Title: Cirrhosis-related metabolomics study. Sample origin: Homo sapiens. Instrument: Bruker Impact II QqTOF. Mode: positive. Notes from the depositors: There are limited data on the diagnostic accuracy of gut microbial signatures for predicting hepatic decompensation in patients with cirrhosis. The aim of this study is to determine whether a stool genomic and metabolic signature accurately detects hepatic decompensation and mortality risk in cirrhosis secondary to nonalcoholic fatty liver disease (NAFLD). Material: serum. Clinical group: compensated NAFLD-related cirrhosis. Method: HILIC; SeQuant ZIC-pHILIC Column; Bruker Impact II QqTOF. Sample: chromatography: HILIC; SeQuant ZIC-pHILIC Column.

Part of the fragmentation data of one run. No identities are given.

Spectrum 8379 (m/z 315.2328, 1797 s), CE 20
m/z (Th):
91.0549; 315.2317
I:
999; 549

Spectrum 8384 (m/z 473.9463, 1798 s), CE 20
m/z (Th):
473.9551
I:
999

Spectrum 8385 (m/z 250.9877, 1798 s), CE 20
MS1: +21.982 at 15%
m/z (Th):
223.9761; 241.9874; 250.9874; 196.9642
I:
999; 937; 498; 482

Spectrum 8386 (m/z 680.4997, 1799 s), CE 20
m/z (Th):
663.4586; 664.4604; 607.3905
I:
999; 484; 226

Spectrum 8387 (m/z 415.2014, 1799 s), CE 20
m/z (Th):
119.0866
I:
999

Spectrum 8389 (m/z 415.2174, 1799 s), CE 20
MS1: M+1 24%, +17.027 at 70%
m/z (Th):
119.0853
I:
999

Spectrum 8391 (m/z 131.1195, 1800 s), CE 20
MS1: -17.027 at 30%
m/z (Th):
73.0658; 86.0966
I:
999; 596

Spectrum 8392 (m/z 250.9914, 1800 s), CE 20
m/z (Th):
223.9750; 241.9870; 196.9647
I:
999; 745; 443

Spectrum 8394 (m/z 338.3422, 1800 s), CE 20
m/z (Th):
338.3413
I:
999

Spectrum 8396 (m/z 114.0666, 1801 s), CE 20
m/z (Th):
114.0663
I:
999

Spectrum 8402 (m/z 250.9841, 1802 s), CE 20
m/z (Th):
241.9870; 223.9774; 196.9652
I:
999; 856; 558

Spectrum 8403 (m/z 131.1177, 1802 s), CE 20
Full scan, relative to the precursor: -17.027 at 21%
m/z (Th):
73.0649; 86.0974
I:
999; 579

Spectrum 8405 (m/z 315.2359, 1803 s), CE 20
m/z (Th):
91.0551; 315.2335
I:
999; 509

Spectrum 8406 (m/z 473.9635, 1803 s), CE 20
m/z (Th):
473.9613
I:
999

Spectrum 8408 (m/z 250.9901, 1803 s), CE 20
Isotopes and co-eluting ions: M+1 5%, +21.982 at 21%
m/z (Th):
223.9763; 241.9850; 250.9897; 196.9651
I:
999; 985; 643; 613

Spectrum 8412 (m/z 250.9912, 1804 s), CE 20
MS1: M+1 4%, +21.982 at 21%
m/z (Th):
223.9774; 241.9877; 250.9884; 196.9653
I:
999; 625; 335; 291

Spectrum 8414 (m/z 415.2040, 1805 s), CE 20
m/z (Th):
119.0858
I:
999

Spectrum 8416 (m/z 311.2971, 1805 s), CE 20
m/z (Th):
91.0554
I:
999

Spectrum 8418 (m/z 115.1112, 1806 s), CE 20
m/z (Th):
70.0664
I:
999

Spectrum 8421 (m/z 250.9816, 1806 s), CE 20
m/z (Th):
223.9768; 241.9883; 196.9668
I:
999; 975; 647

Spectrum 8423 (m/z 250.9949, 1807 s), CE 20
m/z (Th):
223.9768; 196.9644; 241.9876
I:
999; 850; 557

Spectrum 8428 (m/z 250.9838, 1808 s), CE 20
m/z (Th):
241.9870; 223.9776; 196.9647
I:
999; 963; 831

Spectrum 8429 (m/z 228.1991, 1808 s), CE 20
m/z (Th):
95.0870; 109.1006; 83.0875
I:
999; 696; 662

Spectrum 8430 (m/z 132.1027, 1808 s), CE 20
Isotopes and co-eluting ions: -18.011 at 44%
m/z (Th):
73.0656
I:
999

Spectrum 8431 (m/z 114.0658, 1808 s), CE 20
m/z (Th):
114.0671
I:
999

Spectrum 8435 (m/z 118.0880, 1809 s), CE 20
m/z (Th):
72.0809
I:
999

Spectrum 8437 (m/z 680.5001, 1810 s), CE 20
m/z (Th):
663.4566; 664.4586; 607.4005; 608.3984
I:
999; 477; 211; 155

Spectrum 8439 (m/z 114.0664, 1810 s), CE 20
m/z (Th):
70.0658
I:
999

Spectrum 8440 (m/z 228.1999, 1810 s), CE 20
m/z (Th):
95.0859; 67.0551; 109.1018; 83.0858; 81.0707
I:
999; 479; 437; 390; 355

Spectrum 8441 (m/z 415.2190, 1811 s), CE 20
m/z (Th):
119.0852
I:
999

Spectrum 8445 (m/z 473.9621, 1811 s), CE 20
m/z (Th):
473.9589; 464.9577
I:
999; 931

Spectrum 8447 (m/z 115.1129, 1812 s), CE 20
m/z (Th):
72.0812
I:
999

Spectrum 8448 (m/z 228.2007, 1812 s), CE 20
m/z (Th):
95.0864; 109.1014; 83.0871; 81.0707
I:
999; 814; 528; 524

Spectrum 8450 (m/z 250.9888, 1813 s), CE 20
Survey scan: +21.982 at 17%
m/z (Th):
223.9760; 241.9874; 250.9882; 196.9635
I:
999; 947; 748; 666

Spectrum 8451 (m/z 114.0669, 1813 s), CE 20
m/z (Th):
70.0653
I:
999

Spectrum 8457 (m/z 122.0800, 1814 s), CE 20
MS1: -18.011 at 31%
m/z (Th):
122.0968
I:
999

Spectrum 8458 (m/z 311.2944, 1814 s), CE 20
m/z (Th):
91.0550
I:
999

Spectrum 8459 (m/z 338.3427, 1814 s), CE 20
m/z (Th):
338.3432
I:
999

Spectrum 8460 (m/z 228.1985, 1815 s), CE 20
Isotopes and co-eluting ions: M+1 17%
m/z (Th):
95.0860; 81.0699; 67.0549; 109.1014; 83.0854
I:
999; 614; 545; 426; 395

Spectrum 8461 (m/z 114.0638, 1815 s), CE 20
m/z (Th):
114.0663
I:
999

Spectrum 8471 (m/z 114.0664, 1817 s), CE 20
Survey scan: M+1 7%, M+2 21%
m/z (Th):
114.0666
I:
999

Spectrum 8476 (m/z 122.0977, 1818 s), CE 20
m/z (Th):
122.0965
I:
999

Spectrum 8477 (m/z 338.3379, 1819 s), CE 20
m/z (Th):
90.0562
I:
999

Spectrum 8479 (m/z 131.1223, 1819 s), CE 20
m/z (Th):
86.0982; 89.0720; 73.0654
I:
999; 971; 753

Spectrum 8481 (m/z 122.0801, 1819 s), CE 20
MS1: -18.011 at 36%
m/z (Th):
122.0965
I:
999

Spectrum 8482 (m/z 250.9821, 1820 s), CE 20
m/z (Th):
241.9862; 223.9755; 196.9641
I:
999; 751; 703

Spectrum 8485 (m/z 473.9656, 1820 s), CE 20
m/z (Th):
473.9591
I:
999

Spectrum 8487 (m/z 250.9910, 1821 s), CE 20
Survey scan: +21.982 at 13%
m/z (Th):
223.9763; 241.9881; 196.9635; 250.9890
I:
999; 678; 413; 410

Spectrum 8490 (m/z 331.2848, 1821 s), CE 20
m/z (Th):
91.0548; 149.0218
I:
999; 572

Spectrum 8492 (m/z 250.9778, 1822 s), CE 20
m/z (Th):
241.9872; 223.9764; 196.9653
I:
999; 964; 453

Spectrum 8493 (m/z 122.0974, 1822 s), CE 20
m/z (Th):
122.0973
I:
999

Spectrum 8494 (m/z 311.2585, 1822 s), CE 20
m/z (Th):
91.0550
I:
999

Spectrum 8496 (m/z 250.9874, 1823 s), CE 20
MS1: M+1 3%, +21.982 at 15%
m/z (Th):
223.9761; 241.9880; 250.9877; 196.9643
I:
999; 654; 415; 336

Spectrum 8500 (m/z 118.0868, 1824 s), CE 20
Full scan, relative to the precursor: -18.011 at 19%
m/z (Th):
72.0812
I:
999

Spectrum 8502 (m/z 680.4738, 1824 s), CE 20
m/z (Th):
663.4554; 664.4656; 607.3956; 608.3978; 665.4605
I:
999; 418; 220; 150; 124

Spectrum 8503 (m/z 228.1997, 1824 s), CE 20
m/z (Th):
95.0863; 109.1019; 81.0713
I:
999; 519; 444

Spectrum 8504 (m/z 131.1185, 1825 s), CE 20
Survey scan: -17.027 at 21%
m/z (Th):
86.0971
I:
999

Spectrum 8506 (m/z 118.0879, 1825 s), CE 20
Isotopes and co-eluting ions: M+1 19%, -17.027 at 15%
m/z (Th):
72.0817
I:
999

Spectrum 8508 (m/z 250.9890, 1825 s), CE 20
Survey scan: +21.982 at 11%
m/z (Th):
223.9766; 241.9881; 196.9655; 250.9884
I:
999; 681; 413; 405

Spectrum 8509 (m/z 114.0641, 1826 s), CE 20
m/z (Th):
114.0671
I:
999
